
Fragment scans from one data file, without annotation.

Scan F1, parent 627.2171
(418.145, 100)

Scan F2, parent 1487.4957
(1381.960, 100)

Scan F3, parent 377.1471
(228.564, 100)

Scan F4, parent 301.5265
(238.019, 100)

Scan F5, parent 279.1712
(182.072, 100)

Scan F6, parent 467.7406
(138.595, 4)
(160.591, 100)
(209.128, 8)
(250.158, 10)
(288.163, 18)

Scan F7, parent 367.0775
(152.063, 5)
(227.071, 18)
(322.106, 100)
(342.086, 8)

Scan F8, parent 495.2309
(245.187, 100)
(306.147, 10)

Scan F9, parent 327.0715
(319.085, 100)

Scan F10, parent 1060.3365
(323.140, 100)

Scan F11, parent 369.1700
(160.097, 100)

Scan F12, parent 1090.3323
(143.082, 100)
(352.155, 4)

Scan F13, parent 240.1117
(211.085, 100)

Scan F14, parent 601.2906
(231.170, 100)
(298.158, 13)
(364.714, 10)
(460.921, 6)
(491.735, 3)
(531.271, 38)

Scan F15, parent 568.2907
(270.193, 100)
(304.175, 56)
(343.692, 4)
(387.218, 25)

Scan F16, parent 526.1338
(375.072, 5)
(463.124, 100)

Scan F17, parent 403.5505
(310.134, 44)
(328.144, 100)
(375.191, 38)

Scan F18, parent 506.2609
(121.092, 100)
(407.233, 11)
(500.265, 10)

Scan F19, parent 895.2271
(140.063, 17)
(290.057, 100)

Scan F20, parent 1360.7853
(187.055, 60)
(193.064, 100)
(397.091, 56)

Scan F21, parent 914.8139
(880.823, 100)

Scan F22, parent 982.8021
(812.834, 100)
(948.810, 82)

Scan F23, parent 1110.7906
(608.874, 100)
(804.846, 95)
(1076.796, 39)

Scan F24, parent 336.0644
(290.078, 100)
(319.581, 44)

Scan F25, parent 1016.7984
(778.839, 100)

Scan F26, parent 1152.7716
(642.863, 72)
(676.860, 100)
(744.847, 92)
(872.834, 73)
(1050.791, 26)

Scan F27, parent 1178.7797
(600.885, 15)
(634.877, 100)
(710.850, 15)
(736.859, 17)
(770.852, 59)
(838.839, 55)
(846.827, 9)
(906.827, 28)
(940.820, 11)
(1008.809, 7)
(1042.802, 11)
(1084.785, 4)
(1144.783, 3)

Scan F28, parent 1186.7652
(703.367, 100)

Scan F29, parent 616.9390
(178.060, 54)
(336.016, 43)
(355.059, 100)

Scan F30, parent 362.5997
(201.546, 12)
(222.060, 64)
(242.574, 5)
(322.106, 100)
(342.086, 9)

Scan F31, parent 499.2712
(180.137, 81)
(334.162, 100)

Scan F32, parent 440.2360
(252.154, 31)
(294.168, 32)
(352.189, 28)
(357.205, 66)
(362.183, 100)
(381.191, 39)
(410.214, 22)

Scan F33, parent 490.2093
(212.114, 32)
(257.661, 24)
(272.162, 100)
(351.693, 15)

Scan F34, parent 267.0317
(231.055, 100)

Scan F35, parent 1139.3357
(295.061, 3)
(427.104, 3)
(577.148, 14)
(857.242, 7)
(889.219, 100)
(1041.233, 7)

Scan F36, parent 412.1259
(116.071, 100)

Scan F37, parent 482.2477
(203.139, 100)
(338.695, 15)
(368.698, 17)

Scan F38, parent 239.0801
(198.077, 100)

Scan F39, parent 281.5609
(269.535, 100)

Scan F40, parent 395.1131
(267.567, 100)

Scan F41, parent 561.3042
(161.558, 7)
(242.128, 100)
(332.219, 18)
(491.253, 5)

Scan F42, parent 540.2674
(179.129, 4)
(203.140, 17)
(378.180, 100)
(483.241, 6)

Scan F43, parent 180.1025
(134.097, 100)

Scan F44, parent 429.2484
(340.186, 17)
(391.201, 100)

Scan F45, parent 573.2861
(237.650, 13)
(281.151, 100)
(341.202, 13)
(438.224, 19)

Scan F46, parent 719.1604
(163.055, 100)

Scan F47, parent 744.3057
(496.541, 23)
(725.334, 100)

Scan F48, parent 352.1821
(329.153, 100)

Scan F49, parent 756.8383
(510.217, 28)
(745.847, 100)

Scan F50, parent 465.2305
(318.203, 13)
(346.199, 100)
(380.191, 26)

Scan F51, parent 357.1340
(299.129, 100)
(315.125, 44)
